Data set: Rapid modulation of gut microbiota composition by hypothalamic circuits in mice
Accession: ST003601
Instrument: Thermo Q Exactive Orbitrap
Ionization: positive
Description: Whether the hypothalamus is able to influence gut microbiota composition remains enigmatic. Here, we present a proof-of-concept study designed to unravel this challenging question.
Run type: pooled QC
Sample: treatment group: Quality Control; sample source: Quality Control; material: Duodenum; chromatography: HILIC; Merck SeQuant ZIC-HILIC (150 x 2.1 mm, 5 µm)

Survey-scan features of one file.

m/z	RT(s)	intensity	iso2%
106.053	1623	1.1e5	-
83.065	1623	1.1e5	-
269.107	1623	8.1e4	-
84.044	1623	7.7e4	-
79.043	1623	6.9e4	-
77.091	1623	6.2e4	-
138.116	1623	4.7e4	-
125.939	1623	4.2e4	-
249.844	1623	4.2e4	-
170.081	1623	4.0e4	-
121.084	1623	3.9e4	-
114.073	1623	3.7e4	-
102.091	1626	4.6e5	-
67.042	1626	4.1e5	-
110.060	1626	7.3e4	-
189.888	1626	5.7e4	-
223.884	1626	5.2e4	-
355.340	1626	3.8e4	-
76.039	1636	9.0e5	-
123.941	1636	5.5e5	-
88.039	1636	4.2e5	-
60.081	1636	3.7e5	-
167.922	1636	7.4e4	-
96.057	1636	6.5e4	-
392.315	1639	3.8e4	-
60.045	1645	4.0e5	-
222.134	1645	3.8e4	-
213.983	1649	2.2e5	-
266.877	1649	4.9e4	-
134.045	1649	3.9e4	-
74.096	1652	1.0e6	-
148.993	1652	7.9e5	-
79.990	1652	5.6e5	-
88.039	1652	4.5e5	-
172.956	1652	1.8e5	-
230.915	1652	1.8e5	-
181.899	1652	7.2e4	-
174.953	1652	6.1e4	-
95.057	1652	5.7e4	-
247.847	1652	5.1e4	-
114.099	1652	4.2e4	-
107.967	1655	1.7e6	-
76.039	1655	8.8e5	-
115.070	1655	7.4e5	-
60.045	1655	4.6e5	-
60.081	1655	3.7e5	-
208.918	1655	1.8e5	-
114.063	1655	9.3e4	-
377.324	1655	8.4e4	-
227.956	1655	5.9e4	-
81.065	1655	5.4e4	-
90.088	1655	4.7e4	-
66.034	1658	2.6e5	-
84.044	1658	8.4e4	-
83.071	1658	4.0e4	-
82.053	1665	8.4e4	-
110.060	1665	6.1e4	-
104.071	1671	9.3e5	-
108.057	1671	1.4e5	-
232.912	1671	9.8e4	-
196.910	1671	5.7e4	-
114.034	1671	4.7e4	-
74.060	1674	4.0e5	-
90.094	1674	5.2e4	-
83.040	1678	1.8e5	-
137.046	1681	1.5e6	-
82.048	1681	9.2e5	-
79.990	1681	4.8e5	-
66.034	1681	2.3e5	-
60.045	1684	4.5e5	-
83.081	1684	2.2e5	-
62.060	1693	4.7e5	-
140.070	1693	6.1e4	-
114.073	1693	4.5e4	-
123.055	1697	8.6e5	-
84.057	1697	7.4e5	-
108.068	1697	6.7e5	-
72.081	1697	6.1e5	-
94.053	1697	5.4e5	-
74.060	1697	4.4e5	-
110.020	1697	1.6e5	-
81.047	1697	1.5e5	-
114.071	1697	1.1e5	-
225.959	1697	8.5e4	-
60.081	1700	3.6e5	-
114.062	1700	1.2e5	-
104.071	1703	8.8e5	-
76.039	1703	7.1e5	-
88.076	1703	5.2e5	-
130.050	1703	3.1e5	-
83.040	1703	3.0e5	-
83.080	1703	2.1e5	-
114.063	1703	9.9e4	-
84.044	1703	9.8e4	-
110.060	1703	6.9e4	-
300.289	1703	5.9e4	-
97.063	1703	4.9e4	-
83.081	1709	2.9e5	-
81.064	1709	6.0e4	-
116.071	1713	1.9e6	-
